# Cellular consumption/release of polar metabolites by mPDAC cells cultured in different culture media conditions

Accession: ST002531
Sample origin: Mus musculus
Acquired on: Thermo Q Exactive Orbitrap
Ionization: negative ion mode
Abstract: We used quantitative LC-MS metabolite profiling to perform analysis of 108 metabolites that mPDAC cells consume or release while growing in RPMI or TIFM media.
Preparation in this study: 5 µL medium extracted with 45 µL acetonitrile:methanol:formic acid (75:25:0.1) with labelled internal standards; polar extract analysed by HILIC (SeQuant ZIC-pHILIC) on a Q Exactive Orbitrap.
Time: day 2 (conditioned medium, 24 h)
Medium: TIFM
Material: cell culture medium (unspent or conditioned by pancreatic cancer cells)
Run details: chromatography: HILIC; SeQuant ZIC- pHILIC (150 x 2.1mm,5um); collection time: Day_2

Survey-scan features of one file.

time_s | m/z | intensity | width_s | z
623 | 165.602 | 3.4e4 | 16 | -
623 | 105.003 | 3.3e4 | 83 | -
623 | 130.846 | 3.1e4 | 33 | -
623 | 320.559 | 3.0e4 | 14 | -
623 | 107.594 | 2.9e4 | 29 | -
623 | 89.206 | 2.9e4 | 22 | -
623 | 97.990 | 2.5e4 | 24 | -
623 | 86.409 | 2.5e4 | 31 | -
624 | 152.061 | 1.5e5 | 13 | -
624 | 106.070 | 1.3e5 | 13 | -
624 | 303.135 | 1.2e5 | 12 | -
624 | 159.484 | 1.2e5 | 15 | -
624 | 423.932 | 1.2e5 | 9 | -
624 | 329.115 | 1.1e5 | 11 | -
624 | 342.082 | 8.1e4 | 12 | -
624 | 637.946 | 6.4e4 | 15 | -
624 | 131.047 | 6.4e4 | 6 | -
624 | 662.391 | 5.8e4 | 12 | -
624 | 350.364 | 5.1e4 | 11 | -
624 | 469.732 | 4.9e4 | 21 | -
624 | 159.425 | 4.3e4 | 20 | -
624 | 245.160 | 4.0e4 | 20 | -
624 | 341.004 | 4.0e4 | 8 | -
624 | 294.404 | 3.6e4 | 29 | -
624 | 138.041 | 3.5e4 | 11 | -
624 | 94.773 | 3.5e4 | 18 | -
624 | 125.901 | 3.4e4 | 43 | -
624 | 115.982 | 3.4e4 | 11 | -
624 | 197.527 | 3.3e4 | 25 | -
624 | 237.873 | 3.3e4 | 35 | -
624 | 287.175 | 3.2e4 | 8 | -
624 | 99.418 | 3.2e4 | 15 | -
624 | 93.007 | 2.9e4 | 25 | -
624 | 88.767 | 2.9e4 | 11 | -
624 | 201.636 | 2.8e4 | 15 | -
624 | 173.091 | 2.8e4 | 21 | -
624 | 75.478 | 2.8e4 | 19 | -
624 | 82.637 | 2.6e4 | 27 | -
624 | 74.202 | 2.5e4 | 12 | -
624 | 72.690 | 2.3e4 | 6 | -
625 | 182.060 | 2.4e5 | 12 | -
625 | 315.083 | 2.2e5 | 13 | -
625 | 423.939 | 1.4e5 | 8 | -
625 | 159.486 | 1.1e5 | 7 | -
625 | 334.131 | 7.7e4 | 9 | -
625 | 116.047 | 7.5e4 | 6 | -
625 | 141.277 | 7.3e4 | 9 | -
625 | 152.013 | 6.4e4 | 25 | -
625 | 350.360 | 5.5e4 | 26 | -
625 | 175.039 | 5.4e4 | 13 | -
625 | 360.119 | 4.5e4 | 20 | -
625 | 221.008 | 4.1e4 | 25 | -
625 | 294.399 | 4.0e4 | 18 | -
625 | 180.062 | 3.9e4 | 8 | -
625 | 124.301 | 3.8e4 | 6 | -
625 | 264.923 | 3.8e4 | 14 | -
625 | 152.924 | 3.8e4 | 15 | -
625 | 144.137 | 3.4e4 | 31 | -
625 | 109.239 | 3.0e4 | 12 | -
625 | 119.947 | 2.9e4 | 37 | -
625 | 102.876 | 2.8e4 | 26 | -
625 | 79.106 | 2.8e4 | 18 | -
625 | 85.207 | 2.7e4 | 7 | -
625 | 113.226 | 2.7e4 | 31 | -
625 | 158.589 | 2.5e4 | 28 | -
625 | 113.812 | 2.5e4 | 11 | -
625 | 74.210 | 2.3e4 | 8 | -
625 | 80.141 | 2.0e4 | 18 | -
626 | 269.129 | 1.4e5 | 12 | -
626 | 137.025 | 7.4e4 | 13 | -
626 | 146.072 | 7.2e4 | 9 | -
626 | 122.986 | 6.1e4 | 11 | -
626 | 151.049 | 6.0e4 | 9 | -
626 | 156.032 | 5.9e4 | 11 | -
626 | 159.543 | 5.7e4 | 14 | -
626 | 77.015 | 4.2e4 | 20 | -
626 | 162.539 | 3.9e4 | 26 | -
626 | 216.295 | 3.9e4 | 27 | -
626 | 157.052 | 3.5e4 | 26 | -
626 | 119.312 | 3.4e4 | 33 | -
626 | 184.704 | 3.3e4 | 32 | -
626 | 81.197 | 3.0e4 | 16 | -
626 | 71.795 | 2.9e4 | 13 | -
626 | 88.799 | 2.9e4 | 28 | -
626 | 98.940 | 2.8e4 | 7 | -
626 | 117.436 | 2.7e4 | 27 | -
626 | 74.218 | 2.3e4 | 22 | -
628 | 186.042 | 1.6e5 | 13 | -
628 | 173.046 | 1.6e5 | 16 | -
628 | 193.047 | 1.4e5 | 12 | -
628 | 321.144 | 1.3e5 | 8 | -
628 | 174.036 | 1.2e5 | 6 | -
628 | 193.066 | 1.1e5 | 18 | -
628 | 326.161 | 7.8e4 | 9 | -
628 | 154.052 | 7.3e4 | 13 | -
628 | 337.066 | 7.3e4 | 11 | -
628 | 325.117 | 7.0e4 | 9 | -
628 | 118.993 | 5.5e4 | 45 | -
628 | 98.026 | 5.1e4 | 5 | -
628 | 91.031 | 4.9e4 | 22 | -
628 | 343.127 | 4.8e4 | 8 | -
628 | 199.002 | 4.7e4 | 8 | -
628 | 340.995 | 4.5e4 | 16 | -
628 | 481.185 | 4.0e4 | 6 | -
628 | 149.317 | 3.4e4 | 16 | -
628 | 97.521 | 3.2e4 | 31 | -
628 | 256.238 | 2.8e4 | 8 | -
629 | 151.045 | 2.1e5 | 11 | -
629 | 146.056 | 1.3e5 | 11 | -
629 | 256.022 | 7.8e4 | 14 | -
629 | 637.926 | 7.3e4 | 13 | -
629 | 98.820 | 2.8e4 | 11 | -
630 | 165.051 | 1.4e5 | 13 | -
630 | 159.480 | 7.3e4 | 8 | -
630 | 111.021 | 3.2e4 | 11 | -
630 | 299.106 | 3.0e4 | 13 | -
631 | 272.091 | 7.6e4 | 13 | -
631 | 255.068 | 4.1e4 | 14 | -
631 | 94.972 | 3.8e4 | 12 | -
631 | 279.085 | 3.6e4 | 11 | -
631 | 307.128 | 3.0e4 | 8 | -
631 | 271.342 | 2.9e4 | 7 | -
631 | 85.182 | 2.8e4 | 9 | -
632 | 305.081 | 1.0e5 | 8 | -
632 | 283.099 | 6.4e4 | 6 | -
632 | 301.904 | 2.6e4 | 20 | -
633 | 301.068 | 7.4e4 | 7 | -
633 | 310.098 | 4.4e4 | 7 | -
633 | 334.001 | 4.2e4 | 8 | -
633 | 301.055 | 3.9e4 | 27 | -
633 | 202.037 | 2.6e4 | 11 | -
633 | 157.125 | 2.5e4 | 12 | -
635 | 132.027 | 2.3e5 | 15 | -
635 | 166.083 | 1.9e5 | 12 | -
635 | 136.061 | 9.9e4 | 14 | -
635 | 136.035 | 9.7e4 | 6 | -
635 | 136.027 | 8.2e4 | 15 | -
635 | 132.050 | 5.2e4 | 20 | -
635 | 71.014 | 4.7e4 | 8 | -
635 | 144.031 | 3.0e4 | 8 | -
635 | 127.898 | 2.8e4 | 21 | -
635 | 98.796 | 2.6e4 | 14 | -
635 | 85.251 | 2.1e4 | 21 | -
636 | 132.036 | 2.4e5 | 12 | -
636 | 209.061 | 5.5e4 | 8 | -
636 | 313.048 | 3.8e4 | 9 | -
636 | 167.059 | 3.1e4 | 23 | -
636 | 395.751 | 2.1e4 | 20 | -
637 | 91.051 | 2.3e5 | 13 | -
637 | 273.097 | 1.5e5 | 9 | -
637 | 265.070 | 7.1e4 | 12 | -
637 | 171.008 | 6.5e4 | 11 | -
637 | 140.244 | 5.0e4 | 12 | -
637 | 229.014 | 4.8e4 | 12 | -
637 | 159.543 | 2.7e4 | 6 | -
638 | 295.079 | 2.5e5 | 11 | -
638 | 269.083 | 2.0e5 | 11 | -
638 | 137.042 | 1.7e5 | 13 | -
638 | 287.052 | 1.3e5 | 11 | -
638 | 133.028 | 1.3e5 | 14 | -
638 | 114.021 | 1.1e5 | 25 | -
638 | 94.978 | 1.0e5 | 14 | -
638 | 179.031 | 8.4e4 | 7 | -
638 | 450.099 | 5.8e4 | 7 | -
638 | 175.049 | 5.3e4 | 12 | -
638 | 220.028 | 3.9e4 | 11 | -
638 | 272.885 | 3.6e4 | 14 | -
638 | 122.026 | 2.9e4 | 49 | -
638 | 271.320 | 2.7e4 | 24 | -
638 | 81.046 | 2.5e4 | 15 | -
638 | 115.955 | 2.4e4 | 14 | -
639 | 115.005 | 2.2e5 | 18 | -
639 | 158.027 | 1.7e5 | 14 | -
639 | 118.034 | 1.4e5 | 14 | -
639 | 154.013 | 1.2e5 | 15 | -
639 | 436.059 | 4.4e4 | 15 | -
639 | 446.086 | 4.1e4 | 6 | -
641 | 387.989 | 1.2e5 | 14 | -
641 | 136.030 | 1.1e5 | 11 | -
641 | 383.976 | 8.6e4 | 15 | -
641 | 132.017 | 7.6e4 | 11 | -
641 | 123.038 | 4.9e4 | 14 | -
641 | 753.663 | 3.0e4 | 13 | -
641 | 295.000 | 2.8e4 | 9 | -
641 | 315.091 | 2.4e4 | 9 | -
641 | 173.091 | 2.0e4 | 11 | -
642 | 159.486 | 6.9e4 | 14 | -
642 | 637.941 | 5.5e4 | 13 | -
642 | 312.008 | 4.9e4 | 17 | -
642 | 198.020 | 3.4e4 | 20 | -
642 | 159.428 | 3.0e4 | 17 | -
642 | 176.458 | 2.1e4 | 9 | -
642 | 105.986 | 2.1e4 | 18 | -
642 | 77.970 | 2.1e4 | 28 | -
643 | 307.995 | 4.6e4 | 17 | -
643 | 302.987 | 3.9e4 | 11 | -
643 | 185.966 | 3.1e4 | 25 | -
643 | 194.006 | 2.8e4 | 17 | -
643 | 184.063 | 2.7e4 | 29 | -
643 | 236.046 | 2.4e4 | 12 | -
643 | 309.008 | 2.3e4 | 12 | -
644 | 190.020 | 1.3e5 | 17 | -
644 | 311.011 | 8.9e4 | 13 | -
644 | 112.041 | 8.3e4 | 17 | -
644 | 353.152 | 6.9e4 | 15 | -
644 | 306.998 | 4.4e4 | 19 | -
644 | 196.040 | 4.1e4 | 12 | -
644 | 662.407 | 3.4e4 | 27 | -
644 | 124.003 | 3.3e4 | 25 | -
644 | 75.037 | 2.0e4 | 11 | -
644 | 92.632 | 2.0e4 | 13 | -
645 | 211.077 | 1.9e5 | 11 | -
645 | 179.059 | 9.4e4 | 11 | -
645 | 166.016 | 6.1e4 | 13 | -
645 | 171.068 | 2.5e4 | 20 | -
645 | 469.733 | 2.3e4 | 20 | -
646 | 118.042 | 1.9e5 | 14 | -
646 | 74.025 | 1.6e5 | 7 | -
646 | 78.960 | 8.9e4 | 6 | -
646 | 129.016 | 6.0e4 | 7 | -
646 | 94.990 | 3.3e4 | 30 | -
646 | 130.063 | 3.0e4 | 30 | -
646 | 307.102 | 2.9e4 | 7 | -
646 | 294.399 | 2.4e4 | 32 | -
648 | 94.984 | 1.2e5 | 25 | -
648 | 274.107 | 1.0e5 | 13 | -
648 | 355.013 | 8.1e4 | 9 | -
648 | 192.020 | 7.8e4 | 9 | -
648 | 129.025 | 7.1e4 | 9 | -
648 | 113.056 | 6.5e4 | 37 | -
648 | 272.005 | 2.9e4 | 6 | -
648 | 73.049 | 2.4e4 | 8 | -
648 | 120.982 | 2.3e4 | 11 | -
649 | 87.009 | 1.5e5 | 13 | -
649 | 232.012 | 8.9e4 | 12 | -
649 | 157.016 | 6.4e4 | 36 | -
649 | 159.546 | 2.9e4 | 30 | -
649 | 184.969 | 2.9e4 | 8 | -
649 | 464.160 | 2.6e4 | 9 | -
649 | 111.010 | 2.5e4 | 26 | -
649 | 115.967 | 2.1e4 | 14 | -
650 | 296.041 | 1.9e5 | 13 | -
650 | 251.006 | 1.4e5 | 12 | -
650 | 325.031 | 8.8e4 | 21 | -
650 | 313.131 | 5.1e4 | 11 | -
650 | 423.969 | 4.7e4 | 9 | -
650 | 147.014 | 4.1e4 | 12 | -
650 | 250.009 | 3.8e4 | 9 | -
650 | 346.994 | 3.4e4 | 9 | -
650 | 91.041 | 3.4e4 | 18 | -
651 | 180.062 | 1.7e5 | 11 | -
651 | 623.138 | 1.1e5 | 12 | -
651 | 328.984 | 8.5e4 | 12 | -
651 | 203.069 | 6.4e4 | 13 | -
651 | 295.069 | 3.5e4 | 15 | -
651 | 210.093 | 2.5e4 | 12 | -
651 | 327.987 | 2.1e4 | 5 | -
652 | 99.010 | 1.2e5 | 11 | -
652 | 168.992 | 8.4e4 | 11 | -
652 | 134.038 | 7.2e4 | 11 | -
652 | 74.994 | 3.1e4 | 37 | -
652 | 75.009 | 2.7e4 | 24 | -
652 | 753.676 | 2.0e4 | 6 | -
654 | 320.998 | 1.6e5 | 12 | 1
654 | 320.014 | 1.6e5 | 20 | -
654 | 166.959 | 5.6e4 | 21 | -
654 | 164.985 | 3.1e4 | 31 | -
654 | 199.956 | 2.7e4 | 29 | -
654 | 154.089 | 2.5e4 | 23 | -
654 | 175.956 | 2.2e4 | 12 | -
655 | 117.025 | 9.1e4 | 5 | -
655 | 290.987 | 6.6e4 | 12 | -
655 | 94.994 | 2.9e4 | 21 | -
655 | 140.073 | 2.5e4 | 26 | -
655 | 116.532 | 2.0e4 | 7 | -
655 | 78.900 | 2.0e4 | 6 | -
656 | 94.985 | 9.1e4 | 21 | -
656 | 281.013 | 7.8e4 | 12 | -
656 | 278.003 | 6.2e4 | 12 | -
656 | 263.099 | 4.2e4 | 21 | -
656 | 398.976 | 3.8e4 | 12 | -
656 | 637.955 | 3.7e4 | 14 | -
656 | 237.952 | 3.4e4 | 15 | -
656 | 326.014 | 2.7e4 | 8 | -
656 | 159.494 | 2.2e4 | 12 | -
657 | 96.986 | 9.6e4 | 89 | -
657 | 154.063 | 8.6e4 | 18 | -
657 | 103.004 | 3.9e4 | 24 | -
657 | 184.970 | 3.8e4 | 11 | -
657 | 166.027 | 2.4e4 | 5 | -
658 | 297.975 | 1.0e5 | 12 | -
658 | 281.110 | 9.3e4 | 11 | -
658 | 116.929 | 8.4e4 | 15 | -
658 | 234.924 | 6.9e4 | 11 | -
658 | 132.925 | 5.6e4 | 30 | -
658 | 122.969 | 5.4e4 | 20 | -
658 | 169.100 | 5.4e4 | 40 | -
658 | 236.955 | 4.5e4 | 14 | -
658 | 195.907 | 4.1e4 | 19 | -
658 | 156.945 | 4.1e4 | 11 | -
658 | 140.920 | 3.3e4 | 20 | -
658 | 209.936 | 3.3e4 | 14 | -
658 | 188.094 | 3.0e4 | 30 | -
658 | 298.916 | 2.9e4 | 20 | -
658 | 80.917 | 2.7e4 | 15 | -
658 | 136.938 | 2.5e4 | 15 | -
658 | 162.961 | 2.4e4 | 17 | -
658 | 159.068 | 2.3e4 | 27 | -
658 | 321.013 | 2.1e4 | 17 | -
658 | 300.979 | 2.1e4 | 13 | -
660 | 310.905 | 1.6e5 | 8 | 1
660 | 210.933 | 1.5e5 | 13 | -
660 | 233.926 | 9.6e4 | 10 | -
660 | 313.934 | 7.6e4 | 14 | -
660 | 276.934 | 5.9e4 | 30 | -
660 | 292.894 | 5.2e4 | 8 | -
660 | 155.948 | 4.1e4 | 13 | -
660 | 238.130 | 3.2e4 | 21 | -
660 | 228.934 | 2.1e4 | 12 | -
661 | 194.907 | 2.3e5 | 18 | -
661 | 286.914 | 7.8e4 | 10 | -
661 | 258.923 | 5.2e4 | 31 | -
661 | 188.941 | 4.3e4 | 15 | -
661 | 94.993 | 4.2e4 | 5 | -
661 | 138.049 | 4.0e4 | 10 | -
661 | 142.918 | 4.0e4 | 32 | -
661 | 261.001 | 3.3e4 | 11 | -
661 | 288.911 | 3.1e4 | 7 | -
661 | 160.084 | 2.5e4 | 14 | -
661 | 172.971 | 2.4e4 | 14 | -
661 | 116.036 | 2.2e4 | 19 | -
661 | 160.951 | 2.1e4 | 20 | -
661 | 271.323 | 2.1e4 | 11 | -
662 | 252.886 | 7.0e4 | 15 | -
662 | 336.901 | 4.2e4 | 13 | -
662 | 263.146 | 3.8e4 | 11 | -
662 | 411.093 | 2.5e4 | 15 | -
662 | 177.042 | 2.3e4 | 25 | -
663 | 254.884 | 7.8e4 | 14 | -
663 | 172.027 | 6.1e4 | 25 | -
663 | 272.885 | 4.7e4 | 13 | -
663 | 277.966 | 4.0e4 | 25 | -
663 | 78.920 | 3.2e4 | 15 | -
663 | 292.202 | 2.3e4 | 27 | -
664 | 173.011 | 6.1e4 | 11 | -
664 | 152.036 | 5.4e4 | 8 | -
664 | 236.025 | 4.7e4 | 10 | -
664 | 201.988 | 4.6e4 | 7 | -
664 | 159.488 | 4.6e4 | 26 | -
664 | 144.031 | 4.5e4 | 11 | -
664 | 246.029 | 3.5e4 | 8 | -
664 | 130.088 | 2.9e4 | 36 | -
664 | 100.041 | 2.6e4 | 20 | -
664 | 248.204 | 2.3e4 | 7 | -
665 | 105.039 | 2.2e5 | 10 | -
665 | 396.960 | 1.5e5 | 8 | 1
665 | 323.999 | 1.3e5 | 7 | -
665 | 161.995 | 9.6e4 | 8 | -
665 | 286.164 | 6.0e4 | 12 | -
665 | 249.029 | 5.6e4 | 11 | -
665 | 303.015 | 4.5e4 | 6 | -
665 | 94.992 | 3.6e4 | 37 | -
665 | 401.976 | 3.2e4 | 7 | -
665 | 233.976 | 2.3e4 | 8 | -
665 | 124.021 | 2.0e4 | 17 | -
667 | 145.011 | 2.3e5 | 5 | -
667 | 149.029 | 1.6e5 | 10 | -
667 | 217.991 | 9.8e4 | 7 | -
667 | 295.969 | 9.2e4 | 5 | -
667 | 344.979 | 6.0e4 | 10 | -
667 | 313.980 | 5.6e4 | 5 | -
667 | 145.001 | 4.7e4 | 7 | -
667 | 144.997 | 3.6e4 | 11 | -
667 | 341.000 | 3.5e4 | 11 | -
667 | 391.957 | 3.2e4 | 6 | -
667 | 120.013 | 3.1e4 | 12 | -
667 | 324.998 | 2.5e4 | 7 | -
668 | 254.062 | 2.4e5 | 7 | -
668 | 76.971 | 2.4e5 | 6 | -
668 | 204.053 | 2.2e5 | 5 | -
668 | 306.992 | 1.7e5 | 5 | -
668 | 402.980 | 1.3e5 | 6 | -
668 | 281.033 | 1.2e5 | 7 | -
668 | 384.970 | 1.2e5 | 5 | -
668 | 236.046 | 8.0e4 | 8 | -
668 | 375.037 | 7.7e4 | 5 | -
668 | 480.958 | 4.7e4 | 5 | -
668 | 192.025 | 4.7e4 | 11 | -
668 | 223.996 | 4.3e4 | 11 | -
668 | 379.011 | 3.1e4 | 5 | -
668 | 94.974 | 3.0e4 | 10 | -
668 | 270.970 | 3.0e4 | 5 | -
668 | 141.010 | 3.0e4 | 7 | -
668 | 400.993 | 2.6e4 | 5 | -
668 | 190.037 | 2.5e4 | 6 | -
668 | 138.981 | 2.2e4 | 6 | -
669 | 242.993 | 2.3e5 | 5 | -
669 | 348.915 | 2.1e5 | 5 | -
669 | 234.915 | 1.1e5 | 5 | -
669 | 248.010 | 6.8e4 | 5 | -
